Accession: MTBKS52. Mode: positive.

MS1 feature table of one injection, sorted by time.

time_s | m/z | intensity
642 | 540.300 | 2.1e1
644 | 731.283 | 6.0e1
644 | 275.202 | 1.7e1
646 | 366.146 | 1.7e1
646 | 241.889 | 1.7e1
647 | 515.316 | 2.8e1
648 | 158.962 | 6.5e1
648 | 702.354 | 2.1e1
648 | 1046.536 | 1.7e1
648 | 261.224 | 5.3e1
648 | 659.358 | 2.6e1
649 | 354.269 | 6.6e1
649 | 695.399 | 5.2e1
649 | 497.303 | 2.6e1
649 | 115.964 | 2.6e1
649 | 733.294 | 2.1e1
649 | 336.257 | 1.9e1
649 | 261.219 | 5.8e1
650 | 701.361 | 4.8e1
650 | 732.276 | 2.2e1
650 | 243.210 | 1.9e1
651 | 130.966 | 2.5e1
651 | 279.223 | 2.4e1
651 | 141.961 | 3.8e1
652 | 595.281 | 2.5e1
652 | 184.985 | 1.7e1
654 | 110.018 | 2.7e1
655 | 139.988 | 3.1e1
655 | 577.277 | 2.6e1
656 | 143.960 | 2.0e1
656 | 494.309 | 1.8e1
657 | 1046.548 | 1.8e1
659 | 141.959 | 3.9e1
661 | 337.271 | 5.8e1
662 | 278.222 | 6.4e1
662 | 500.272 | 1.9e1
663 | 287.629 | 1.7e1
664 | 542.323 | 5.7e1
664 | 580.287 | 4.1e1
664 | 452.237 | 3.5e1
664 | 558.169 | 1.8e1
664 | 412.206 | 2.6e1
664 | 632.183 | 2.3e1
665 | 113.964 | 4.9e1
665 | 469.242 | 2.6e1
665 | 143.959 | 2.0e1
665 | 637.192 | 1.9e1
665 | 635.210 | 3.6e1
665 | 601.263 | 3.6e1
665 | 633.198 | 3.0e1
666 | 632.200 | 2.5e1
667 | 186.963 | 2.4e1
667 | 581.288 | 1.8e1
668 | 335.251 | 3.4e1
668 | 532.349 | 3.6e1
669 | 261.224 | 4.3e1
669 | 775.438 | 2.2e1
669 | 546.361 | 2.1e1
669 | 337.277 | 6.9e1
669 | 632.190 | 2.6e1
669 | 569.232 | 2.3e1
669 | 184.989 | 2.0e1
670 | 279.231 | 2.5e1
670 | 354.275 | 4.6e1
670 | 701.364 | 4.5e1
672 | 412.214 | 2.0e1
672 | 482.315 | 1.9e1
672 | 619.243 | 1.8e1
673 | 577.249 | 2.4e1
673 | 580.280 | 3.3e1
673 | 528.245 | 3.0e1
673 | 633.199 | 2.5e1
674 | 561.271 | 2.6e1
674 | 558.163 | 2.3e1
674 | 115.964 | 2.1e1
674 | 501.284 | 1.6e1
675 | 523.296 | 5.4e1
676 | 500.279 | 3.6e1
676 | 261.225 | 3.4e1
676 | 775.425 | 2.4e1
676 | 111.518 | 2.3e1
676 | 130.969 | 2.3e1
676 | 559.169 | 2.0e1
676 | 489.256 | 2.8e1
676 | 392.180 | 2.4e1
676 | 506.262 | 2.3e1
677 | 538.313 | 4.7e1
677 | 259.206 | 2.0e1
677 | 984.566 | 1.9e1
677 | 546.355 | 1.9e1
677 | 702.379 | 1.7e1
677 | 529.249 | 3.8e1
677 | 506.255 | 2.1e1
677 | 1026.554 | 1.7e1
678 | 158.960 | 4.7e1
678 | 481.307 | 1.6e1
678 | 452.244 | 5.3e1
678 | 563.179 | 1.9e1
678 | 288.626 | 1.8e1
679 | 452.238 | 6.6e1
679 | 701.373 | 5.2e1
679 | 982.530 | 3.7e1
679 | 524.293 | 2.4e1
679 | 997.644 | 2.2e1
679 | 528.239 | 3.1e1
679 | 287.629 | 2.2e1
679 | 470.231 | 2.0e1
680 | 412.211 | 3.9e1
680 | 338.279 | 2.2e1
680 | 263.239 | 1.7e1
680 | 110.017 | 2.0e1
680 | 984.546 | 1.7e1
681 | 336.258 | 3.9e1
681 | 412.202 | 3.1e1
681 | 240.097 | 2.2e1
681 | 288.633 | 1.8e1
681 | 548.299 | 1.7e1
681 | 184.984 | 2.2e1
682 | 507.265 | 3.2e1
682 | 115.963 | 2.1e1
682 | 515.321 | 1.7e1
683 | 505.252 | 6.7e1
683 | 637.196 | 3.0e1
683 | 186.961 | 2.4e1
683 | 110.020 | 2.4e1
683 | 431.183 | 1.7e1
683 | 1075.511 | 1.6e1
683 | 546.366 | 5.5e1
683 | 1056.619 | 4.7e1
683 | 511.246 | 3.4e1
683 | 1058.632 | 2.2e1
683 | 1024.570 | 2.1e1
683 | 573.231 | 1.9e1
683 | 467.126 | 1.7e1
684 | 1056.640 | 5.0e1
684 | 982.530 | 2.5e1
684 | 571.237 | 2.4e1
684 | 470.238 | 2.2e1
684 | 533.350 | 3.0e1
684 | 546.784 | 1.6e1
685 | 560.376 | 6.2e1
685 | 498.312 | 3.0e1
685 | 553.262 | 2.4e1
685 | 596.306 | 1.6e1
685 | 568.233 | 3.6e1
685 | 243.211 | 2.9e1
685 | 286.117 | 1.7e1
686 | 601.258 | 3.7e1
686 | 632.188 | 2.1e1
686 | 336.257 | 4.4e1
686 | 633.196 | 3.6e1
686 | 141.962 | 3.3e1
686 | 110.018 | 3.1e1
686 | 507.262 | 2.7e1
686 | 775.429 | 1.8e1
686 | 130.966 | 1.7e1
687 | 412.206 | 3.1e1
687 | 505.243 | 3.0e1
688 | 111.519 | 2.9e1
688 | 993.603 | 1.6e1
688 | 571.237 | 2.8e1
688 | 482.313 | 2.0e1
689 | 141.956 | 2.8e1
689 | 581.287 | 2.1e1
689 | 288.628 | 1.7e1
689 | 154.994 | 1.6e1
690 | 182.972 | 1.7e1
690 | 597.300 | 4.7e1
691 | 158.960 | 4.5e1
691 | 115.966 | 2.4e1
691 | 620.264 | 1.8e1
691 | 539.305 | 3.7e1
691 | 507.270 | 2.6e1
691 | 338.279 | 2.4e1
691 | 632.187 | 1.9e1
691 | 280.236 | 1.7e1
692 | 511.262 | 3.3e1
692 | 111.516 | 2.4e1
692 | 598.308 | 1.7e1
692 | 532.350 | 6.0e1
692 | 498.312 | 2.2e1
692 | 128.954 | 1.9e1
692 | 431.190 | 1.8e1
692 | 259.205 | 1.8e1
693 | 515.312 | 1.7e1
693 | 580.286 | 6.4e1
693 | 635.202 | 4.9e1
693 | 139.988 | 3.3e1
694 | 488.241 | 2.8e1
694 | 561.267 | 4.0e1
694 | 601.256 | 3.2e1
694 | 511.245 | 3.0e1
694 | 140.995 | 1.7e1
695 | 460.282 | 2.8e1
695 | 553.273 | 2.3e1
695 | 184.984 | 2.3e1
695 | 544.268 | 2.3e1
696 | 701.382 | 2.5e1
696 | 523.285 | 7.0e1
697 | 542.316 | 5.2e1
697 | 111.520 | 2.1e1
697 | 243.208 | 1.9e1
697 | 909.464 | 1.8e1
697 | 505.256 | 2.5e1
697 | 334.245 | 2.0e1
698 | 469.229 | 5.5e1
698 | 488.251 | 2.6e1
699 | 568.229 | 2.1e1
699 | 545.376 | 1.9e1
699 | 336.263 | 5.5e1
699 | 619.275 | 3.0e1
700 | 560.369 | 2.7e1
700 | 635.198 | 2.0e1
700 | 539.307 | 2.2e1
701 | 500.268 | 1.9e1
701 | 415.227 | 1.9e1
701 | 489.255 | 5.2e1
701 | 507.267 | 4.6e1
702 | 452.237 | 2.9e1
702 | 497.327 | 3.8e1
702 | 186.964 | 2.2e1
703 | 261.221 | 6.6e1
703 | 336.257 | 5.5e1
703 | 619.265 | 2.9e1
704 | 333.243 | 5.7e1
704 | 469.237 | 4.8e1
704 | 143.964 | 1.7e1
704 | 507.274 | 4.4e1
704 | 546.369 | 2.5e1
705 | 455.217 | 2.9e1
705 | 569.219 | 2.1e1
705 | 1051.609 | 1.6e1
705 | 110.016 | 2.7e1
706 | 115.965 | 2.6e1
706 | 128.951 | 2.1e1
708 | 497.321 | 4.2e1
708 | 568.230 | 2.3e1
708 | 280.236 | 2.1e1
709 | 261.216 | 5.8e1
709 | 532.354 | 4.5e1
710 | 523.284 | 2.4e1
711 | 545.387 | 3.0e1
711 | 113.967 | 2.8e1
711 | 184.985 | 2.7e1
714 | 401.286 | 2.9e1
714 | 143.961 | 2.8e1
714 | 619.288 | 3.1e1
714 | 115.963 | 2.8e1
714 | 186.958 | 2.4e1
714 | 130.964 | 2.0e1
715 | 523.292 | 2.5e1
715 | 241.888 | 1.6e1
715 | 140.994 | 1.7e1
716 | 489.270 | 2.7e1
716 | 380.334 | 1.7e1
716 | 141.986 | 1.7e1
717 | 597.296 | 4.1e1
718 | 277.187 | 4.5e1
718 | 520.330 | 1.9e1
718 | 401.288 | 2.5e1
719 | 518.325 | 3.0e1
719 | 110.018 | 2.8e1
719 | 182.970 | 2.3e1
719 | 140.995 | 2.0e1
720 | 545.378 | 3.4e1
721 | 489.260 | 3.0e1
721 | 261.216 | 2.1e1
721 | 456.214 | 1.7e1
721 | 480.311 | 2.9e1
721 | 113.963 | 2.8e1
721 | 415.221 | 2.5e1
721 | 115.966 | 2.4e1
721 | 154.985 | 1.6e1
722 | 518.313 | 2.7e1
722 | 128.951 | 2.1e1
724 | 241.885 | 1.7e1
724 | 434.233 | 1.6e1
726 | 498.349 | 5.3e1
726 | 184.989 | 2.8e1
727 | 415.215 | 3.6e1
727 | 480.301 | 2.4e1
728 | 489.263 | 3.0e1
728 | 261.221 | 2.6e1
729 | 184.986 | 2.9e1
729 | 507.266 | 2.0e1
729 | 471.244 | 2.0e1
729 | 141.966 | 4.3e1
729 | 489.253 | 3.2e1
730 | 433.233 | 4.9e1
730 | 579.286 | 3.6e1
730 | 113.016 | 2.0e1
731 | 143.959 | 2.8e1
731 | 545.383 | 2.1e1
731 | 703.392 | 1.8e1
732 | 113.964 | 3.5e1
733 | 115.964 | 2.8e1
734 | 182.968 | 2.9e1
734 | 336.260 | 2.5e1
734 | 143.963 | 2.4e1
734 | 436.276 | 1.7e1
735 | 455.301 | 4.5e1
735 | 186.955 | 1.8e1
736 | 143.959 | 3.1e1
737 | 579.292 | 4.7e1
739 | 498.345 | 3.9e1
739 | 158.964 | 3.9e1
739 | 143.964 | 3.8e1
739 | 337.270 | 1.8e1
740 | 480.308 | 6.7e1
741 | 115.965 | 2.8e1
741 | 518.320 | 2.1e1
741 | 539.325 | 1.8e1
742 | 140.992 | 2.5e1
743 | 544.340 | 2.2e1
744 | 182.972 | 1.9e1
744 | 143.961 | 3.5e1
744 | 184.985 | 3.4e1
744 | 110.018 | 2.9e1
744 | 433.229 | 2.5e1
745 | 703.402 | 1.6e1
746 | 149.022 | 1.8e1
746 | 335.255 | 3.6e1
747 | 186.967 | 3.2e1
747 | 182.961 | 1.8e1
748 | 415.225 | 1.9e1
750 | 481.313 | 1.8e1
751 | 184.985 | 3.1e1
751 | 112.516 | 2.1e1
751 | 101.067 | 1.6e1
753 | 165.987 | 1.8e1
755 | 480.307 | 4.4e1
755 | 588.358 | 1.9e1
756 | 301.148 | 1.6e1
756 | 184.990 | 3.3e1
757 | 182.969 | 2.5e1
759 | 335.255 | 4.2e1
759 | 143.962 | 3.4e1
760 | 184.987 | 3.4e1
760 | 509.283 | 3.0e1
760 | 149.023 | 2.5e1
760 | 301.140 | 2.1e1
761 | 158.960 | 2.8e1
761 | 140.996 | 2.2e1
761 | 340.356 | 4.3e1
762 | 531.273 | 3.4e1
762 | 546.309 | 1.7e1
762 | 141.961 | 3.1e1
763 | 143.958 | 3.4e1
763 | 101.071 | 1.7e1
763 | 182.966 | 3.0e1
763 | 165.990 | 2.3e1
766 | 509.284 | 3.9e1
766 | 128.950 | 1.8e1
767 | 158.961 | 3.1e1
767 | 140.992 | 2.4e1
767 | 588.365 | 2.7e1
767 | 182.961 | 2.2e1
768 | 491.279 | 2.2e1
769 | 335.255 | 2.4e1
769 | 113.013 | 2.0e1
769 | 241.885 | 1.9e1
771 | 531.266 | 3.3e1
772 | 895.507 | 2.9e1
772 | 622.367 | 2.5e1
773 | 895.494 | 3.3e1
774 | 158.965 | 2.4e1
774 | 110.020 | 2.0e1
774 | 143.961 | 4.4e1
774 | 184.989 | 4.1e1
774 | 141.956 | 2.6e1
774 | 113.016 | 2.6e1
775 | 115.965 | 2.7e1
775 | 113.964 | 2.6e1
775 | 549.408 | 2.1e1
775 | 588.366 | 3.1e1
777 | 509.285 | 3.4e1
777 | 497.313 | 2.1e1
778 | 874.527 | 2.1e1
779 | 711.467 | 4.1e1
779 | 532.402 | 2.5e1
779 | 497.306 | 2.5e1
779 | 491.268 | 1.8e1
779 | 184.985 | 4.5e1
780 | 742.467 | 5.1e1
780 | 243.884 | 2.2e1
781 | 338.273 | 6.5e1
781 | 895.494 | 5.6e1
781 | 812.455 | 3.9e1
781 | 531.267 | 3.4e1
781 | 465.222 | 2.9e1
782 | 531.258 | 3.7e1
782 | 546.381 | 6.0e1
782 | 531.403 | 5.5e1
782 | 689.432 | 1.9e1
782 | 890.533 | 1.9e1
783 | 335.256 | 3.7e1
783 | 712.476 | 1.7e1
783 | 263.238 | 4.3e1
783 | 466.209 | 1.8e1
784 | 549.406 | 3.2e1
